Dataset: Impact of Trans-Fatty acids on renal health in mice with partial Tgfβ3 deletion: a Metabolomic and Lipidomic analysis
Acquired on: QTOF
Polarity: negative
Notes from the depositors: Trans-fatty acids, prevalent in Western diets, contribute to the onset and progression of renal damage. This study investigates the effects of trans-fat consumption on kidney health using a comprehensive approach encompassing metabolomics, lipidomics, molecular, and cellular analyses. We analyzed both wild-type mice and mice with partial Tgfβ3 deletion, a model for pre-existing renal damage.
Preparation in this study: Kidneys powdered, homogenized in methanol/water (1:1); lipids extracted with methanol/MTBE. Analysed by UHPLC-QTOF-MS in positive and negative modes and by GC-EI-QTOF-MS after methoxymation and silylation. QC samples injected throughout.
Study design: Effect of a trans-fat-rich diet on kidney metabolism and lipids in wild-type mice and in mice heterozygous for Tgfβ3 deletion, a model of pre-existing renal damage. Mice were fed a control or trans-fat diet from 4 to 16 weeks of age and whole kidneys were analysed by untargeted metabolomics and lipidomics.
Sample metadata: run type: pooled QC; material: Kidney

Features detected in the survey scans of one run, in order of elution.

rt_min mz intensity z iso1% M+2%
34.57 184.004 1.6e3 - - -
34.59 336.859 1.1e3 - - -
34.59 307.969 1.0e3 - - -
34.61 278.854 1.0e3 - - -
34.61 888.936 9.8e2 - - -
34.64 356.989 1.0e3 - - -
34.64 410.958 9.9e2 - - -
34.67 218.884 1.4e3 - - -
34.67 151.890 1.2e3 - - -
34.71 163.987 9.3e2 - - -
34.72 350.860 1.0e3 - - -
34.74 327.971 1.2e3 - - -
34.74 248.583 1.1e3 - - -
34.74 237.946 9.7e2 - - -
34.76 305.862 9.6e2 - - -
34.79 644.960 2.9e3 - - -
34.82 182.916 1.1e3 - - -
34.82 264.902 9.3e2 - - -
34.84 207.920 9.6e2 - - -
34.86 239.905 2.1e3 - - -
34.86 310.986 1.3e3 - - -
34.91 256.935 1.3e3 - - -
34.92 297.904 1.7e3 - - -
34.94 431.005 1.6e3 - - -
34.96 630.960 3.3e3 1 21 -
34.99 152.995 1.8e3 - - -
34.99 221.969 1.6e3 - - -
34.99 350.863 9.3e2 - - -
35.01 456.009 1.0e3 - - -
35.02 371.005 9.1e2 - - -
35.06 264.904 1.1e3 - - -
35.07 432.004 1.1e3 - - -
35.07 120.940 9.3e2 - - -
35.11 154.991 3.1e3 - - -
35.11 207.924 9.6e2 - - -
35.12 221.975 1.2e3 - - -
35.14 151.889 9.7e2 - - -
35.16 694.957 3.2e3 1 20 -
35.17 323.905 1.3e3 - - -
35.17 353.860 1.1e3 - - -
35.17 147.941 9.3e2 - - -
35.19 218.884 1.4e3 - - -
35.21 297.903 1.5e3 - - -
35.21 444.018 1.0e3 - - -
35.24 439.914 9.2e2 - - -
35.26 207.987 1.3e3 - - -
35.27 336.861 1.0e3 - - -
35.27 182.916 1.0e3 - - -
35.31 207.991 1.1e3 - - -
35.31 292.986 9.1e2 - - -
35.32 323.904 9.5e2 - - -
35.32 410.959 9.3e2 - - -
35.34 151.890 9.8e2 - - -
35.37 384.954 1.1e3 - - -
35.39 181.992 1.3e3 - - -
35.42 297.907 1.1e3 - - -
35.47 172.866 1.0e3 - - -
35.51 680.957 2.5e3 - - -
35.52 329.959 1.3e3 - - -
35.59 154.991 3.1e3 - - -
35.59 311.963 1.5e3 - - -
35.59 255.943 1.0e3 - - -
35.59 304.032 9.2e2 - - -
35.61 744.953 3.3e3 - - -
35.61 236.951 1.7e3 - - -
35.62 336.863 1.0e3 - - -
35.64 196.971 1.2e3 - - -
35.66 327.972 1.0e3 - - -
35.67 207.976 1.2e3 - - -
35.67 207.991 1.0e3 - - -
35.72 266.967 9.1e2 - - -
35.81 236.967 1.0e3 - - -
35.84 433.969 1.1e3 - - -
35.86 248.965 9.3e2 - - -
35.96 218.885 1.2e3 - - -
35.97 264.908 9.2e2 - - -
36.01 310.986 1.1e3 - - -
36.01 242.975 1.0e3 - - -
36.06 221.970 1.2e3 - - -
36.07 236.948 1.2e3 - - -
36.07 255.944 1.2e3 - - -
36.07 296.993 9.3e2 - - -
36.11 264.904 9.4e2 - - -
36.24 102.934 9.6e2 - - -
36.26 235.926 2.0e3 - - -
36.31 151.890 1.1e3 - - -
36.34 255.944 9.8e2 - - -
36.41 218.884 9.7e2 - - -
36.42 310.933 9.5e2 - - -
36.52 102.934 9.2e2 - - -
36.67 236.950 1.3e3 - - -
36.67 207.976 1.0e3 - - -
36.82 299.022 9.6e2 - - -
36.89 221.970 1.2e3 - - -
36.94 236.951 1.3e3 - - -
36.96 207.977 1.2e3 - - -
36.97 420.845 9.8e2 - - -
37.09 164.943 9.7e2 - - -
37.16 166.940 9.2e2 - - -
37.22 102.933 1.3e3 - - -
37.24 255.944 1.0e3 - - -
37.34 235.925 1.8e3 - - -
37.41 285.928 1.2e3 - - -
37.41 207.992 1.0e3 - - -
37.42 256.934 1.2e3 - - -
37.46 236.968 9.3e2 - - -
37.49 297.902 1.1e3 - - -
37.54 336.861 1.2e3 - - -
37.61 181.992 9.3e2 - - -
37.62 256.934 1.4e3 - - -
37.62 221.975 1.0e3 - - -
37.64 235.926 1.8e3 - - -
37.69 156.956 9.3e2 - - -
37.77 299.018 9.5e2 - - -
37.79 102.934 9.2e2 - - -
37.97 207.976 1.1e3 - - -
37.99 235.926 2.0e3 - - -
38.11 122.950 1.4e3 - - -
38.16 164.933 1.1e3 - - -
38.17 181.978 1.1e3 - - -
38.19 248.963 1.1e3 - - -
38.19 221.967 1.1e3 - - -
38.26 154.991 2.2e3 - - -
38.26 207.988 9.3e2 - - -
38.31 238.980 9.5e2 - - -
38.42 164.931 1.1e3 - - -
38.51 164.929 1.3e3 - - -
38.61 297.903 9.4e2 - - -
38.71 221.974 9.4e2 - - -
38.74 102.934 9.2e2 - - -
38.81 236.954 1.2e3 - - -
38.84 336.860 1.0e3 - - -
38.89 102.934 1.0e3 - - -
38.91 235.926 1.8e3 - - -
38.94 257.007 1.3e3 - - -
38.94 221.976 1.0e3 - - -
38.96 207.976 1.1e3 - - -
39.01 209.006 1.3e3 - - -
39.09 154.991 2.0e3 - - -
39.19 256.934 1.1e3 - - -
39.27 181.992 9.4e2 - - -
39.29 207.976 9.1e2 - - -
39.34 221.971 9.3e2 - - -
39.49 221.971 1.0e3 - - -
39.59 207.922 1.0e3 - - -
39.71 181.978 1.0e3 - - -
39.72 235.926 1.8e3 - - -
39.74 256.934 9.9e2 - - -
39.82 93.035 1.8e3 - - -
